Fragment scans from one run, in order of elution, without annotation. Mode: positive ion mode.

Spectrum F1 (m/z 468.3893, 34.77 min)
70.925 30
84.908 27
89.039 100
95.036 12
128.156 13
133.026 42
138.913 36
139.987 9
146.893 12
177.011 15
178.160 9
205.249 9
214.127 11
225.101 14
238.945 8
239.881 13
243.197 12
260.051 8
271.084 57
273.048 8
283.189 8
300.243 12
303.802 10
327.225 13
334.243 8
334.969 8
344.138 15
359.127 12
369.188 16
376.803 15
386.073 11
387.092 10
388.807 8
424.399 9
433.193 16
436.269 26

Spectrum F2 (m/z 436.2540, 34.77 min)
101.041 13
111.121 22
112.934 3
119.073 3
126.945 2
128.874 46
137.045 7
138.083 2
139.003 8
139.860 2
143.031 8
147.006 28
157.067 3
175.010 4
182.984 19
187.028 3
201.035 100
201.794 2
211.269 2
217.094 2
234.157 3
253.074 3
269.274 3
273.183 3
281.241 3
293.178 2
294.972 3
310.949 3
319.068 2
329.166 3
337.169 2
355.226 3
376.435 3
401.263 4
403.997 4
418.133 2

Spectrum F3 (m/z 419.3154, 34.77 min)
70.924 14
82.922 2
85.027 8
98.978 2
109.084 2
111.047 6
116.067 3
119.016 6
128.879 4
130.875 6
137.104 3
138.889 9
144.994 5
147.069 3
148.884 100
152.134 2
166.865 7
170.076 2
182.197 3
186.139 3
187.158 3
201.152 7
202.104 2
260.946 2
299.181 3
311.098 3
324.025 2
327.055 5
339.349 3
352.026 3
355.888 4
359.267 5
375.258 2
384.117 4
387.156 6
402.082 2

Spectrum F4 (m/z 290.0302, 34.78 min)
160.070 2
172.021 1
179.078 1
249.994 3
269.993 33
288.045 100

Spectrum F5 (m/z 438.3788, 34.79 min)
56.899 20
70.956 22
72.969 6
82.915 2
85.007 16
88.976 100
102.869 5
106.975 3
117.117 7
121.023 3
127.041 3
133.051 62
139.051 63
140.031 16
150.944 7
177.096 11
184.997 2
202.014 3
207.065 2
225.256 3
227.101 8
239.093 11
246.174 3
269.259 3
300.161 4
301.281 3
302.099 2
311.166 4
339.282 4
357.048 4
361.039 5
367.072 3
388.127 5
403.207 4
406.139 7
420.225 3

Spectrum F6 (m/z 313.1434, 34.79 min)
54.929 2
56.913 6
66.945 3
68.982 5
70.986 4
80.971 6
82.972 6
85.066 4
90.972 100
93.050 2
94.982 10
97.089 7
99.068 2
104.988 2
107.046 2
111.004 3
113.025 3
119.080 2
121.070 4
123.079 3
127.045 2
133.012 3
134.991 3
136.890 2
140.986 2
147.008 4
148.911 57
151.015 3
161.139 2
175.114 3
180.951 2
221.105 2
225.020 2
245.237 2
268.193 2
280.902 2

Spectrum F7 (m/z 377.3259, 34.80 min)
69.955 20
88.011 39
89.012 74
112.136 21
119.987 32
130.069 23
133.096 48
135.031 29
136.859 34
139.026 35
147.040 19
148.999 44
150.941 22
156.161 25
194.978 38
197.157 17
209.152 20
216.984 38
221.060 20
223.083 19
227.072 19
228.970 17
230.009 33
240.101 18
254.096 29
257.094 24
263.050 25
299.119 30
301.078 32
302.130 27
303.024 25
312.951 28
317.243 30
319.172 71
345.145 100
360.050 23

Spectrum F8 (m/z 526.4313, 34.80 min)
56.935 20
71.095 14
85.070 45
88.894 100
96.990 9
133.001 90
138.948 38
139.840 11
151.119 11
155.966 7
177.065 35
179.006 14
183.129 14
203.113 11
206.903 9
213.126 11
214.228 25
227.104 48
251.991 11
255.046 8
261.012 8
299.138 13
308.766 11
311.046 8
325.317 10
342.053 8
349.129 10
367.128 11
411.372 12
436.410 9
444.428 8
445.244 11
453.153 8
473.297 12
477.428 10
494.387 9

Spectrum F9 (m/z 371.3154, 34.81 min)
56.929 30
70.986 19
83.053 11
88.992 15
95.038 15
100.124 11
100.924 77
110.917 68
115.143 10
123.078 16
129.075 100
139.150 35
142.948 16
144.068 9
146.940 36
159.061 9
161.050 9
175.057 10
176.997 8
187.099 10
201.110 8
209.050 12
223.221 13
228.847 9
236.971 8
248.112 10
255.056 13
268.204 18
277.868 10
282.140 10
283.102 8
293.142 18
297.136 9
307.000 13
311.065 12
339.203 13

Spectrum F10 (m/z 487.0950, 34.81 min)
83.964 5
97.996 6
121.050 10
139.037 100
139.914 75
141.990 12
145.048 6
149.015 9
167.093 10
167.934 42
168.950 28
185.044 10
193.154 8
197.963 8
199.146 5
214.889 38
223.108 8
224.114 7
229.155 5
239.948 6
242.988 48
248.991 9
255.180 5
266.004 8
273.035 6
280.934 6
306.258 5
329.162 5
332.018 5
335.166 11
336.887 7
351.134 16
353.228 5
370.192 9
370.916 6
379.074 6

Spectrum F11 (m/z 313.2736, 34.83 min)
56.962 8
66.998 2
69.021 7
70.947 5
81.005 10
83.026 7
85.038 4
90.964 100
93.038 2
95.089 11
97.035 8
99.028 3
105.082 2
107.018 4
109.040 10
111.027 4
119.041 2
121.025 5
123.102 5
127.049 3
133.027 4
135.046 3
137.094 2
141.003 3
147.086 5
148.947 53
155.053 2
161.099 3
163.073 3
165.102 3
175.077 2
235.195 2
245.145 2
253.178 2
281.059 2
295.080 3

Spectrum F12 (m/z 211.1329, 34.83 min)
54.897 10
66.992 7
68.882 9
71.007 5
79.046 5
81.032 22
82.947 12
85.022 13
90.997 9
93.121 8
95.061 37
97.008 4
99.013 8
105.023 20
106.971 14
107.980 6
109.047 29
110.970 9
113.009 6
118.970 9
120.968 4
122.980 33
126.992 5
132.963 10
135.965 4
137.008 15
140.985 9
147.180 7
148.988 12
150.931 75
164.924 47
169.024 70
178.931 100
183.006 17
193.057 14
197.060 10

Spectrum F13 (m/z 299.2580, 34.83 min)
56.964 69
66.920 27
68.883 70
70.986 53
80.980 100
82.958 59
84.992 42
93.014 23
97.118 47
104.949 27
107.082 26
109.116 60
111.096 33
112.955 21
119.027 27
121.066 33
123.098 37
125.066 30
127.076 24
132.994 42
134.999 34
137.102 29
141.036 27
149.006 45
151.059 25
161.095 26
170.979 22
179.176 21
197.115 33
203.167 36
221.158 34
235.141 34
239.027 22
245.085 21
267.010 36
268.206 86

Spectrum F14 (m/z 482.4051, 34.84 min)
70.916 30
82.963 4
85.101 20
88.891 100
104.033 4
111.026 4
121.058 5
133.055 58
139.018 30
149.046 4
150.971 5
164.015 4
176.981 15
182.916 5
183.984 5
227.268 10
231.137 4
240.959 6
247.129 6
250.816 4
261.128 4
276.245 4
285.208 21
308.022 4
310.335 4
345.986 5
347.035 6
350.974 5
353.003 5
358.141 6
365.145 4
373.216 4
401.160 8
418.274 4
433.240 6
447.251 4

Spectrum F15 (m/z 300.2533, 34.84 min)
56.935 100
66.932 12
68.953 43
71.049 67
80.923 25
82.993 47
85.059 68
93.000 12
95.035 42
97.053 49
103.956 9
106.997 20
109.019 26
111.061 18
121.071 38
123.030 19
124.954 16
135.096 52
137.108 19
138.928 15
144.964 12
149.127 18
153.030 17
163.063 27
165.106 13
166.948 13
177.123 19
181.110 9
205.108 12
209.074 15
210.158 22
226.144 9
247.164 24
268.119 22
282.148 11
282.976 9

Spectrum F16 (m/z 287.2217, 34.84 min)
56.951 84
66.888 46
68.928 80
70.989 26
81.019 80
82.975 59
84.938 69
93.046 70
95.011 93
96.994 43
106.917 43
109.084 39
111.040 51
121.016 100
123.130 28
125.074 24
135.130 84
138.914 25
146.977 25
149.033 62
163.127 28
166.922 35
177.103 51
184.983 26
187.148 24
195.090 38
209.025 26
212.813 49
223.071 78
225.991 24
229.022 61
243.126 26
251.077 33
254.997 51
269.047 43
270.116 39

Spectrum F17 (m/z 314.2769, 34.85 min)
56.902 26
66.996 7
68.882 14
70.933 8
80.974 13
81.938 8
83.089 20
84.033 7
85.007 15
86.060 10
90.967 100
92.005 52
95.021 18
96.040 10
97.107 12
108.987 12
110.064 7
111.030 7
121.012 10
127.954 9
135.063 8
135.867 9
136.935 8
148.902 65
149.916 49
152.031 11
177.038 7
221.281 8
233.181 9
243.255 7
249.870 9
251.097 6
254.111 7
261.065 11
279.163 9
281.994 19

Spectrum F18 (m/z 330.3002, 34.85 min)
56.952 48
68.957 62
71.025 34
81.000 83
82.967 72
84.951 32
90.915 70
94.997 93
97.022 100
98.992 24
107.012 22
109.044 73
109.986 24
111.084 42
113.107 21
121.104 30
122.949 71
125.112 20
127.103 27
133.088 29
135.122 28
136.998 49
141.082 26
146.931 40
148.909 81
151.117 37
155.086 29
161.065 21
164.992 19
175.096 21
224.982 28
235.215 32
245.221 51
253.156 21
263.216 39
298.160 19

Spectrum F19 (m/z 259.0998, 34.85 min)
81.064 3
82.949 3
84.973 3
93.018 4
95.068 2
99.027 3
105.137 2
106.952 3
109.091 3
111.004 2
121.082 2
123.095 3
125.071 15
128.965 2
136.150 3
147.138 3
149.035 69
150.973 2
153.100 3
158.966 3
163.009 4
167.203 4
173.031 2
177.053 15
178.131 12
185.002 3
188.923 100
194.961 2
199.042 4
203.138 4
209.054 2
213.004 2
224.175 3
227.097 7
241.009 4
245.047 2

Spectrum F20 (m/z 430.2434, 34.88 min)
80.905 2
84.119 1
98.981 1
102.069 2
114.930 4
123.052 14
133.037 2
138.971 13
158.920 14
175.958 3
216.064 100
242.039 4
292.038 1
298.216 1
349.089 1

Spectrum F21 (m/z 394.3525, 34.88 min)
70.922 20
73.037 3
85.078 25
88.912 100
94.952 2
97.013 4
102.984 4
107.060 11
110.962 3
116.018 3
121.050 3
129.048 3
132.988 57
138.895 15
148.993 4
150.906 8
155.073 3
177.129 7
193.121 3
195.078 16
225.127 3
226.262 3
227.126 4
235.060 2
276.946 2
296.908 3
298.944 2
306.674 5
313.137 2
320.303 2
330.075 5
331.000 4
334.174 5
362.266 9
376.175 5
377.291 4

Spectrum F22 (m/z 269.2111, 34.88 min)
54.937 22
66.913 43
68.934 31
80.984 67
83.041 52
84.946 67
93.040 33
95.037 48
96.982 50
105.131 22
107.083 39
108.917 40
110.005 28
110.986 29
121.058 56
123.134 28
124.903 24
131.145 19
132.997 81
135.008 58
137.015 20
139.082 19
141.043 22
149.050 41
151.002 26
153.115 30
155.002 100
162.944 19
168.988 31
205.085 27
208.986 45
215.209 21
223.036 77
233.165 25
237.006 54
251.084 19

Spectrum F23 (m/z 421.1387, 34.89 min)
57.930 4
59.918 9
82.904 2
84.032 4
101.993 3
119.033 5
120.067 3
120.992 2
130.055 2
137.040 4
139.012 17
148.890 4
188.948 20
204.984 24
214.235 2
214.894 9
227.126 2
231.122 2
233.052 3
259.045 2
263.045 2
285.882 2
298.062 3
306.376 2
308.304 2
313.225 2
315.114 2
316.115 2
330.053 2
343.967 20
345.838 2
361.197 4
362.040 5
375.155 7
389.186 6
421.139 100

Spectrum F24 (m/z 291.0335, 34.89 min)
95.118 2
106.887 2
123.067 2
128.953 1
145.134 2
146.998 1
149.021 2
156.999 1
161.040 4
163.101 2
173.035 2
177.104 2
182.146 2
187.096 2
189.043 4
191.163 2
198.964 2
201.142 2
205.016 2
214.934 2
217.036 4
226.905 1
231.106 4
241.096 2
244.992 2
246.170 2
249.001 1
250.985 3
259.061 4
270.924 30
273.218 2
274.159 2
276.933 2
283.037 1
288.218 1
288.993 100

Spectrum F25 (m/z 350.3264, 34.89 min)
56.900 34
70.949 24
73.052 3
83.026 4
85.068 14
89.019 100
95.107 4
96.987 5
99.038 3
107.090 6
132.996 22
135.032 4
151.042 32
153.931 4
181.984 6
197.225 4
214.203 10
227.161 5
233.123 4
236.949 3
241.074 5
258.091 4
259.038 5
260.218 3
262.123 5
271.992 4
274.115 4
279.222 3
290.059 7
301.020 3
306.240 10
315.117 3
318.198 39
332.185 10
333.222 6
336.137 4

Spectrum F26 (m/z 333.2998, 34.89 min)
70.888 55
82.939 11
85.082 14
88.959 73
95.075 11
104.994 11
106.052 12
106.955 17
109.051 22
116.112 89
120.998 26
125.089 15
130.156 13
133.037 17
134.033 12
134.948 15
138.934 11
148.940 32
150.095 11
154.017 11
154.946 100
165.012 12
166.877 11
190.041 14
191.065 16
196.989 14
198.249 11
199.058 20
255.132 14
269.066 40
270.006 11
273.290 16
286.972 21
301.084 55
315.007 19
316.037 11

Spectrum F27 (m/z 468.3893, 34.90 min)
70.920 21
88.988 98
100.011 11
102.914 12
104.026 15
111.106 16
120.976 11
133.010 100
137.026 13
138.946 59
147.033 10
155.039 10
156.064 10
176.998 33
193.012 17
215.155 24
251.048 17
257.248 10
268.226 11
271.238 59
280.826 12
287.100 11
299.098 13
303.022 13
314.758 26
317.169 15
339.093 15
355.079 13
359.260 20
383.289 13
386.978 17
388.196 12
392.485 20
415.220 14
433.114 25
436.300 26

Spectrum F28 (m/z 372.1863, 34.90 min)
86.991 8
88.938 9
100.038 5
102.075 5
102.978 100
107.059 6
111.034 9
117.038 5
121.128 8
130.964 4
133.074 15
139.013 9
146.907 32
149.085 7
162.982 12
169.123 4
171.985 5
177.115 4
189.113 6
191.077 12
207.081 5
215.032 4
218.950 6
233.100 4
235.077 9
251.137 4
255.088 4
262.899 10
283.027 6
291.051 7
301.107 7
308.114 6
337.198 6
340.229 6
354.046 5
372.184 33

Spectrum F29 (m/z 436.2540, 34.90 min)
100.891 9
111.026 24
118.951 2
128.908 40
135.072 2
137.048 4
138.902 6
140.080 2
142.947 9
144.980 2
146.908 39
148.989 2
150.993 2
156.930 2
160.984 6
164.000 2
168.884 2
173.116 4
183.061 19
191.102 2
201.017 100
223.047 2
255.238 3
269.257 5
273.067 2
281.063 4
299.132 2
311.198 3
327.183 3
345.005 3
355.392 2
362.060 2
372.095 3
374.147 2
383.155 2
404.232 2

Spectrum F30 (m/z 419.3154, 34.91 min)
56.944 12
71.007 20
85.015 16
110.844 4
119.011 6
120.993 2
128.832 7
130.077 3
135.030 3
138.957 15
145.042 3
147.084 6
149.075 100
160.999 3
163.053 3
167.054 7
201.031 9
213.199 5
219.127 3
227.133 3
240.238 3
260.080 3
269.001 2
297.035 3
299.085 3
306.104 3
313.095 3
314.212 3
315.242 2
323.972 4
327.362 4
345.110 3
355.122 7
359.098 7
383.959 3
387.255 7

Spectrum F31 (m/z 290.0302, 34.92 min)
160.031 2
172.004 1
179.132 2
249.987 3
269.966 34
287.284 1
288.000 100

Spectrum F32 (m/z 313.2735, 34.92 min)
56.893 9
66.957 4
68.966 10
71.045 7
79.021 2
80.967 10
83.119 10
84.969 5
90.941 100
92.940 3
95.019 11
97.038 8
104.987 2
107.044 3
109.032 11
111.033 4
113.020 2
118.969 3
121.034 6
123.050 5
127.096 3
133.081 3
135.010 3
137.088 4
141.032 4
147.062 4
148.912 57
150.993 3
155.104 2
163.154 3
175.181 2
179.225 2
235.146 3
245.263 3
281.067 2
295.257 2

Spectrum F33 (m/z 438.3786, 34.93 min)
56.922 22
70.977 23
83.018 3
85.091 18
88.915 100
97.109 10
103.000 2
106.980 3
111.053 3
117.037 10
120.966 6
124.956 3
129.087 3
132.955 67
137.015 4
139.032 58
139.948 20
144.938 4
147.013 5
151.053 6
176.980 11
195.093 4
213.125 4
219.892 2
221.126 3
227.138 4
239.127 12
271.276 4
295.217 3
303.172 3
305.229 3
325.084 3
356.928 7
367.238 3
388.774 4
406.194 7

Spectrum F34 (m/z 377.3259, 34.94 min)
69.964 21
71.065 33
74.921 19
81.008 15
84.969 37
89.004 100
100.043 16
116.012 23
120.065 26
133.071 34
139.092 41
148.970 38
195.024 29
201.147 19
213.038 21
217.147 36
230.189 17
234.054 22
234.923 18
238.980 20
254.992 19
261.780 13
263.000 41
281.109 14
285.189 13
299.085 23
300.962 64
313.103 17
317.108 23
318.079 17
319.062 28
327.184 18
331.136 14
343.205 39
345.259 36
359.287 21

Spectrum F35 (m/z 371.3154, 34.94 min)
57.005 14
71.027 36
83.029 10
89.007 15
100.969 73
104.990 15
109.085 13
111.050 78
112.049 8
114.994 11
122.936 11
125.130 11
129.047 100
133.024 22
136.941 8
138.926 65
143.002 37
147.010 69
149.036 10
160.917 13
166.004 8
170.963 15
176.966 10
190.972 9
214.190 9
231.056 10
236.990 11
241.176 8
268.205 45
282.994 17
295.032 13
307.052 20
308.041 8
320.946 8
339.127 26
353.095 12

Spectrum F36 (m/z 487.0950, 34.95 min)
111.960 7
118.977 9
121.040 9
127.033 6
136.990 6
138.994 73
139.979 100
163.063 10
165.056 6
167.908 22
169.057 17
169.908 7
173.084 5
184.049 5
185.817 9
196.974 31
197.839 7
210.822 12
214.935 36
243.043 40
263.901 6
287.066 5
288.249 6
311.917 8
318.169 14
324.924 8
331.264 6
333.134 5
342.039 7
353.077 6
395.152 6
407.471 10
423.263 13
437.815 10
441.255 6
455.226 5

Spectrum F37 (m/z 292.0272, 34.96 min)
102.992 2
130.918 1
159.950 2
171.962 1
179.009 1
193.200 1
232.129 2
252.012 3
257.026 1
260.072 3
272.003 33
274.214 2
289.966 100

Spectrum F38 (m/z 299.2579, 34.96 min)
54.933 19
56.956 50
66.887 37
68.902 70
70.973 30
79.061 19
81.058 51
83.061 76
85.030 28
93.086 16
94.972 100
96.990 56
104.998 15
107.050 37
109.086 66
111.043 27
112.968 29
119.124 19
120.987 50
123.113 42
131.061 17
133.061 18
134.913 32
136.992 20
141.087 16
146.962 30
151.045 24
162.987 20
169.060 17
175.188 22
183.022 16
199.096 14
221.207 19
253.090 15
267.041 23
268.291 64

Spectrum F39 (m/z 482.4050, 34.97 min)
56.892 27
71.035 21
82.897 6
84.885 25
88.989 100
108.974 9
111.046 5
132.949 81
138.990 31
139.912 8
150.895 6
154.906 6
169.157 6
176.983 33
184.136 11
195.068 9
211.097 7
227.178 26
229.122 6
251.766 5
271.225 8
274.124 7
283.304 11
285.203 17
301.260 7
355.010 7
365.117 6
369.432 6
390.108 9
391.389 6
400.215 6
401.236 18
402.324 11
418.201 7
429.100 7
450.263 8

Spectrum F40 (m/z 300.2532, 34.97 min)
54.905 14
56.921 100
68.917 45
70.095 8
70.884 81
80.980 26
83.061 28
84.957 43
93.052 16
95.080 25
97.000 41
98.997 10
107.097 17
108.943 25
110.970 18
121.092 31
123.122 10
125.135 17
133.143 11
135.054 32
139.043 9
148.975 24
163.023 17
177.112 16
191.075 17
205.212 13
209.070 9
210.202 15
226.063 8
236.013 17
236.985 10
247.181 18
253.991 9
265.200 19
268.182 21
269.202 22

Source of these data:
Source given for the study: grassland soil
MS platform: Orbitrap Fusion
Study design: Water extract of grassland soil from a prairie biological station was analysed by LC-MS as a tutorial dataset.
Preparation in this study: Soil extracted with water; analysed by LC-MS on an Orbitrap Fusion.
Method: Orbitrap Fusion
Setting: prairie grassland
Extract: water
Material: soil
Title: Konza Prairie soil LCMS analysis
